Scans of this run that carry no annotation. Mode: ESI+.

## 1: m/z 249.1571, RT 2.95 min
{"peak_list": [[249.1573, 1000], [231.1130, 305], [216.0895, 25], [231.0040, 20], [203.1186, 16], [188.0940, 12]]}

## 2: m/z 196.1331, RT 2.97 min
{"peak_list": [[196.1332, 1000], [102.0914, 285], [84.0809, 226], [133.0648, 192], [105.0699, 57], [164.1070, 42], [178.1227, 42], [107.0491, 36], [171.1101, 31], [148.0798, 24], [119.0491, 21], [157.0850, 14], [170.1069, 9]]}

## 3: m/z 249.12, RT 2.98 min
{"peak_list": [[231.1129, 1000], [231.0039, 119], [216.0896, 85], [203.1194, 54], [217.9719, 53], [199.9611, 52], [188.0941, 36]]}

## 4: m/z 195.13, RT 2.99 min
{"peak_list": [[170.1071, 1000], [103.0543, 43]]}

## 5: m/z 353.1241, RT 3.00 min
{"peak_list": [[353.1247, 1000], [255.1566, 308], [197.1149, 120], [215.1257, 99], [178.9986, 35], [237.0403, 23], [160.9880, 22], [139.0730, 19], [157.0837, 19], [335.1195, 16]]}

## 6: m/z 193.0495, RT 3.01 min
{"peak_list": [[193.0494, 1000], [107.0492, 460], [135.0441, 330], [91.0543, 145], [79.0544, 105], [163.0389, 86], [165.0546, 81], [127.0391, 62], [178.0267, 62], [95.0490, 61], [117.0913, 59], [148.9560, 59], [173.1764, 46], [113.1073, 45], [109.0650, 44], [119.0492, 42], [150.0307, 39], [166.9663, 37]]}

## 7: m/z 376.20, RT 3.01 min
{"peak_list": [[139.0061, 1000], [197.0478, 466], [331.1420, 369], [117.0911, 329], [157.0168, 208], [120.9955, 139], [255.0890, 117], [215.0578, 106], [313.1304, 55], [175.1329, 51], [295.1162, 46], [341.1227, 45], [358.1721, 44], [323.1118, 38]]}

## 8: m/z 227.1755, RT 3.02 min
{"peak_list": [[100.1121, 1000], [227.1757, 443], [209.1650, 337], [83.0857, 42]]}

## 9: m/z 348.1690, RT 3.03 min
{"peak_list": [[139.0061, 1000], [117.0911, 396], [197.0479, 346], [157.0167, 216], [331.1420, 196], [120.9954, 194], [215.0585, 88], [255.0898, 83], [175.1330, 61], [179.0374, 31]]}

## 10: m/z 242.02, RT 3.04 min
{"peak_list": [[242.0177, 1000], [196.9598, 635], [214.9704, 576], [168.9649, 344], [210.1394, 333], [224.1106, 148], [198.9758, 96], [151.0756, 81], [153.0815, 65], [133.0646, 62], [224.1626, 59], [208.1334, 58], [152.0793, 51], [209.1367, 51], [179.0527, 38], [228.9502, 35], [90.0464, 33], [105.0701, 32]]}

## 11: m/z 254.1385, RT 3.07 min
{"peak_list": [[179.0704, 1000], [209.0811, 679], [208.1334, 573], [254.1390, 354], [151.0755, 215], [133.0648, 78], [105.0700, 54], [163.0755, 47], [147.1606, 40], [87.0918, 34]]}

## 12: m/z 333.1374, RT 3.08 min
{"peak_list": [[141.0016, 1000], [117.0911, 341], [139.0061, 278], [122.9913, 250], [199.0425, 183], [159.0118, 172], [141.0106, 132], [315.1327, 87], [120.9954, 86], [140.0096, 82], [170.1072, 51], [157.0168, 47], [275.1090, 44], [197.0473, 41], [287.1076, 37]]}

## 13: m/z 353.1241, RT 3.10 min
{"peak_list": [[353.1245, 1000], [255.1566, 292], [197.1149, 113], [215.1257, 92], [178.9985, 32], [139.0730, 20], [160.9881, 19], [237.0402, 19], [157.0836, 13], [335.1188, 11]]}

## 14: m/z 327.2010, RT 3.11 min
{"peak_list": [[83.0493, 1000], [87.0441, 184], [141.0911, 168], [101.0598, 161], [127.0755, 113], [327.2011, 107], [157.0861, 95], [159.1018, 93], [99.0441, 76], [129.0911, 75], [85.0649, 68], [81.0701, 52], [251.1489, 47], [145.0861, 45], [75.0443, 40], [143.0704, 39], [175.0965, 36]]}

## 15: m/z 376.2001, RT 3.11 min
{"peak_list": [[139.0061, 1000], [197.0479, 508], [331.1423, 322], [117.0911, 258], [157.0167, 163], [120.9955, 161], [255.0896, 156], [215.0584, 97], [179.0373, 63], [313.1292, 50], [358.1388, 43], [323.1135, 40], [341.1242, 36]]}

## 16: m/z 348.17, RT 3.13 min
{"peak_list": [[139.0061, 1000], [197.0479, 376], [120.9955, 198], [117.0911, 180], [331.1416, 154], [157.0168, 120], [255.0898, 76], [215.0586, 55], [111.0863, 55], [330.1731, 51], [179.0374, 37], [83.0492, 30]]}

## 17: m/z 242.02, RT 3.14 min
{"peak_list": [[242.0177, 1000], [210.1393, 983], [214.9704, 572], [196.9599, 527], [168.9649, 293], [151.0755, 205], [153.0816, 204], [224.1106, 188], [152.0790, 172], [208.1335, 166], [133.0649, 141], [209.1369, 126], [198.9752, 102], [165.0812, 88], [105.0698, 85], [135.0710, 77], [179.0526, 66], [134.0682, 63]]}

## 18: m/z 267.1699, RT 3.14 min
{"peak_list": [[194.1177, 1000], [222.1127, 854], [208.1334, 521], [151.0755, 494], [235.1442, 328], [267.1706, 282], [133.0648, 255], [163.0755, 243], [105.0700, 89], [249.1597, 74], [162.0915, 55], [206.1177, 41], [164.1072, 37], [190.0861, 31]]}

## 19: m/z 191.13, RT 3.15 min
{"peak_list": [[115.0754, 1000], [97.0649, 723], [75.0443, 368], [87.0806, 71], [117.0910, 42], [79.0544, 40], [133.0859, 30]]}

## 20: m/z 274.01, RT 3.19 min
{"peak_list": [[255.9967, 1000], [228.9496, 589], [274.0070, 300], [210.9387, 41]]}

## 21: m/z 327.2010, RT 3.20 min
{"peak_list": [[89.0598, 1000], [133.0861, 627], [83.0493, 564], [327.2055, 334], [87.0442, 307], [177.1124, 191], [101.0599, 189], [127.0753, 145], [99.0441, 141], [159.1029, 108], [309.1428, 93], [310.1249, 91], [141.0906, 90], [129.0913, 78], [263.0924, 75], [245.1181, 69], [291.1270, 64], [81.0700, 59]]}

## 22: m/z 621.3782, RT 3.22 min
{"peak_list": [[178.1227, 1000], [576.3202, 360], [135.0804, 186], [133.0648, 66], [83.0492, 63], [127.0755, 52], [151.0756, 46]]}

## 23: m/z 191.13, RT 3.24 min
{"peak_list": [[115.0754, 1000], [97.0648, 706], [75.0443, 137], [87.0805, 73], [117.0909, 44], [79.0544, 40]]}

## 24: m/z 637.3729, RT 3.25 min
{"peak_list": [[177.1149, 1000], [221.1650, 929], [178.1227, 630], [592.3154, 198]]}

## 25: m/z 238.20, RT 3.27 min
{"peak_list": [[117.0910, 1000], [193.1435, 741], [135.1016, 144], [193.0497, 101], [131.0703, 65], [238.2016, 64], [220.0979, 59], [220.1337, 45], [175.1331, 41], [206.0813, 40], [99.0802, 34], [102.0914, 33], [192.1022, 31]]}

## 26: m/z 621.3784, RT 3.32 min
{"peak_list": [[178.1228, 1000], [576.3207, 360], [135.0806, 166], [133.0649, 70], [83.0493, 58], [127.0754, 44], [151.0756, 40]]}

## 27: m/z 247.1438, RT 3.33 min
{"peak_list": [[247.1441, 1000], [136.0758, 343], [202.1227, 249], [95.0492, 114], [174.1277, 77], [184.1123, 62], [212.1074, 62], [134.0965, 54], [229.1340, 42], [107.0728, 26], [160.1125, 18], [131.0729, 16], [201.1392, 12], [108.0806, 11], [204.1019, 11], [132.0809, 10]]}

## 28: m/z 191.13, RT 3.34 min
{"peak_list": [[115.0755, 1000], [97.0649, 716], [75.0443, 166], [87.0805, 77], [79.0544, 40], [107.0492, 37]]}

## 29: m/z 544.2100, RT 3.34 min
{"peak_list": [[139.0060, 1000], [197.0478, 431], [120.9954, 189], [255.0896, 125], [157.0168, 113], [117.0910, 69], [447.3474, 68], [215.0584, 56], [313.1307, 55], [179.0374, 50]]}

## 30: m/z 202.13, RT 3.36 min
{"peak_list": [[170.1070, 1000], [84.0809, 412], [202.1339, 397], [102.0913, 230], [175.0325, 218], [107.0490, 89], [193.1279, 74], [133.0646, 62], [186.1205, 60], [148.0796, 40], [157.0853, 35]]}

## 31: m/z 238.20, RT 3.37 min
{"peak_list": [[117.0910, 1000], [193.1436, 545], [175.1329, 156], [84.0809, 87], [193.0860, 82], [102.0912, 63], [238.2017, 53], [163.0755, 50], [115.0754, 44]]}

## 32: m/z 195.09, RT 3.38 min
{"peak_list": [[195.0878, 1000], [150.0632, 463], [138.0662, 324], [149.0599, 123], [119.0956, 52], [117.0910, 49], [110.0714, 25], [118.0941, 21], [163.0957, 19], [150.9563, 16], [91.0541, 16]]}

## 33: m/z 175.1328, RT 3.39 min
{"peak_list": [[115.0754, 1000], [97.0648, 966], [117.0910, 616], [75.0443, 257], [81.0700, 189], [79.0545, 117], [87.0805, 96], [99.0806, 75], [115.1312, 64], [101.0962, 43], [175.1339, 34]]}

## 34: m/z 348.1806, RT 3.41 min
{"peak_list": [[330.1699, 1000], [237.0910, 536], [348.1776, 260], [312.1588, 203], [209.0961, 167], [239.1066, 142], [285.1117, 75], [111.0861, 69], [177.1148, 63], [221.0963, 62], [83.0493, 41], [178.1230, 40], [211.1119, 37], [255.1011, 34]]}

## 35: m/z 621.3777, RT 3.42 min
{"peak_list": [[178.1227, 1000], [576.3204, 315], [135.0805, 159], [133.0648, 70], [83.0492, 55], [151.0756, 50], [127.0755, 37]]}

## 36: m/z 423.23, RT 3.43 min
{"peak_list": [[249.1010, 1000], [423.2255, 672], [247.0853, 414], [229.0747, 249], [231.0905, 224], [133.0173, 155], [203.0588, 141], [191.0588, 136], [205.0740, 79], [112.9910, 70], [189.0433, 69], [151.0280, 68], [131.0018, 59], [185.0489, 50], [359.1168, 43], [115.0066, 42], [405.1253, 42], [405.1656, 39]]}

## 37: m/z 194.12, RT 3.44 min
{"peak_list": [[149.0598, 1000], [118.0943, 141], [194.1176, 119], [117.0910, 77], [91.0542, 41], [162.0915, 38]]}

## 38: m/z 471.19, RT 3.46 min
{"peak_list": [[471.1873, 1000], [373.2199, 291], [333.1880, 123], [315.1778, 52], [83.0493, 33], [447.3476, 23], [279.0989, 18], [453.1707, 15], [331.1733, 14]]}

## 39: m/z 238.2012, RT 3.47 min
{"peak_list": [[117.0910, 1000], [193.1436, 734], [193.0860, 292], [163.0754, 208], [175.1329, 131], [181.0858, 50], [238.2014, 48], [99.0805, 41], [135.0805, 37]]}

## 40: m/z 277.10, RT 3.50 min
{"peak_list": [[249.1009, 1000], [247.0852, 550], [229.0748, 300], [133.0172, 267], [231.0905, 266], [203.0591, 200], [231.9872, 195], [191.0590, 186], [189.0434, 137], [205.0749, 115], [151.0278, 114], [131.0016, 114], [201.9766, 112], [185.0486, 105], [112.9909, 98], [115.0065, 70], [149.0121, 51], [200.9736, 51]]}

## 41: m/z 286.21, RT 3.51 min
{"peak_list": [[286.2113, 1000], [102.0914, 704], [84.0809, 135], [83.0493, 94], [277.2064, 83], [153.0675, 63], [268.1540, 38], [160.1330, 23]]}

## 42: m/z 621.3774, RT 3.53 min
{"peak_list": [[178.1228, 1000], [576.3205, 414], [135.0805, 202], [133.0650, 70], [127.0755, 65], [83.0493, 54], [151.0755, 49], [165.0370, 38], [105.0700, 33]]}

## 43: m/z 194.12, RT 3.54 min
{"peak_list": [[149.0598, 1000], [118.0944, 252], [194.1174, 206], [117.0910, 130], [135.0441, 66], [121.0648, 44], [162.0914, 39], [107.0491, 39], [91.0542, 37]]}

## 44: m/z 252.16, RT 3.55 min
{"peak_list": [[111.0861, 1000], [178.1227, 184], [177.1149, 66], [252.1609, 54], [151.0754, 51], [105.0699, 38], [165.0369, 31]]}

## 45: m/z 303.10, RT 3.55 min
{"peak_list": [[303.1043, 1000], [245.0995, 139], [257.9947, 104], [231.1202, 87], [200.0374, 71], [257.1357, 52], [230.9475, 44], [285.1237, 34], [140.0165, 33], [172.0427, 26], [228.0332, 20], [244.0160, 17], [243.0433, 16], [229.9998, 14], [276.0048, 14], [285.0875, 13], [83.0492, 8], [111.0862, 7]]}

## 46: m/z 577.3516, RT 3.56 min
{"peak_list": [[177.1149, 1000], [221.1651, 926], [178.1228, 756], [532.2937, 179], [135.0802, 37], [133.0647, 34]]}

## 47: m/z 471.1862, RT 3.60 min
{"peak_list": [[471.1874, 1000], [373.2200, 427], [315.1778, 215], [333.1883, 173], [83.0494, 37], [331.1730, 24], [453.1770, 21], [257.1366, 19], [275.1468, 17], [355.2083, 16], [297.1664, 13]]}

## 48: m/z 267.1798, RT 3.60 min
{"peak_list": [[75.0443, 1000], [117.0910, 788], [133.0860, 749], [267.1800, 238], [115.0754, 237], [175.1329, 119], [151.0966, 117], [91.0390, 115], [93.0547, 110], [191.1279, 107], [97.0648, 82], [99.0805, 80], [173.1173, 44]]}

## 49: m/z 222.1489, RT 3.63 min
{"peak_list": [[222.1491, 1000], [150.0915, 335], [108.0808, 171], [204.1383, 80], [122.0965, 79], [179.1066, 79], [99.0441, 76], [194.1540, 68], [177.0547, 68], [106.0652, 64], [205.1224, 33], [133.0648, 30], [80.0496, 29], [79.0544, 28], [176.1435, 26], [110.0964, 26], [124.1122, 24], [105.0699, 24]]}

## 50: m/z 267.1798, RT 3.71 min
{"peak_list": [[117.0910, 1000], [75.0443, 709], [133.0860, 439], [115.0754, 257], [267.1800, 202], [175.1329, 136], [93.0547, 118], [99.0805, 92], [97.0649, 88], [151.0966, 81], [191.1278, 67], [91.0390, 50], [173.1172, 47], [113.0597, 45]]}

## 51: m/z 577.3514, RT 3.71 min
{"peak_list": [[178.1227, 1000], [532.2938, 460], [135.0805, 226], [173.0962, 84], [189.0911, 81], [151.0755, 75], [133.0648, 69], [115.0753, 49], [311.0957, 47], [165.0362, 35], [171.0798, 33], [266.1213, 32], [177.1148, 31]]}

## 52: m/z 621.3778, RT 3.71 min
{"peak_list": [[178.1227, 1000], [576.3206, 251], [135.0805, 136], [133.0649, 69], [83.0493, 48], [151.0754, 39], [127.0755, 38]]}

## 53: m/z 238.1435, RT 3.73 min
{"peak_list": [[193.0860, 1000], [163.0755, 786], [181.0860, 180], [135.0804, 144], [238.1435, 129], [206.1176, 68], [133.0648, 43]]}

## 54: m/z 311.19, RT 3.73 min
{"peak_list": [[111.0861, 1000], [284.1310, 384], [83.0492, 309], [178.1226, 151], [266.1206, 109], [210.0947, 92], [151.0754, 75], [101.0597, 65], [177.1147, 52], [133.0647, 40], [165.0368, 36], [221.1649, 35], [103.0390, 35], [87.0441, 33], [141.0910, 31], [105.0699, 31], [285.1342, 30]]}

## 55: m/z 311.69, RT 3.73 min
{"peak_list": [[111.0861, 1000], [267.1800, 860], [117.0910, 586], [284.1311, 344], [83.0492, 331], [133.0859, 275], [75.0443, 201], [178.1226, 164], [115.0754, 122], [285.1342, 122], [175.1329, 120], [210.0947, 96], [266.1206, 89], [151.0756, 83], [151.0963, 77], [191.1278, 69], [101.0597, 59], [177.1148, 59]]}

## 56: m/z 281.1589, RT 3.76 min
{"peak_list": [[101.0598, 1000], [117.0910, 213], [83.0493, 144], [147.0652, 108], [131.0703, 79], [127.0754, 68], [115.0754, 35], [249.1233, 31], [111.0862, 31], [133.0860, 31]]}

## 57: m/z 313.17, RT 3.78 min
{"peak_list": [[121.0318, 1000], [268.1834, 355], [117.0910, 160], [139.0423, 155], [313.1685, 145], [133.0859, 121], [75.0443, 119], [179.0736, 98], [115.0754, 92], [197.0840, 88], [134.0893, 88], [267.1799, 76], [118.0944, 72], [237.1154, 38], [192.1313, 36], [76.0476, 33]]}

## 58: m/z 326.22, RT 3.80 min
{"peak_list": [[101.0598, 1000], [281.1591, 567], [117.0911, 427], [147.0652, 230], [177.1148, 222], [205.1072, 166], [83.0493, 161], [208.1192, 126], [175.1331, 93], [263.1489, 87], [250.1297, 82], [115.0751, 71], [178.1189, 62], [308.1127, 59], [165.0759, 54], [280.1418, 44], [217.1432, 39], [119.0701, 37]]}

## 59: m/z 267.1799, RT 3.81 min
{"peak_list": [[75.0443, 1000], [133.0859, 646], [117.0910, 522], [115.0754, 315], [267.1800, 233], [99.0804, 154], [97.0648, 147], [173.1172, 103], [113.0597, 97], [191.1277, 93], [209.1385, 74], [91.0390, 69], [175.1328, 57], [101.0961, 55], [93.0547, 50], [151.0962, 32]]}

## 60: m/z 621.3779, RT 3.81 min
{"peak_list": [[178.1228, 1000], [576.3206, 447], [135.0805, 258], [83.0493, 75], [133.0648, 69], [127.0754, 63], [151.0754, 48], [165.0370, 34]]}

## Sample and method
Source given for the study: environmental samples
Instrument: Q Exactive
Preparation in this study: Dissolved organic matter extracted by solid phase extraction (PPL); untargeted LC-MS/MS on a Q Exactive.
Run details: material: coral reef dissolved organic matter (PPL extract); setting: coral reef incubation experiment; extract: solid phase extraction PPL
Title: Coral reef DOM - REACTOME Hawaii 2017
Tags: Coral, Incubation, Marine DOM
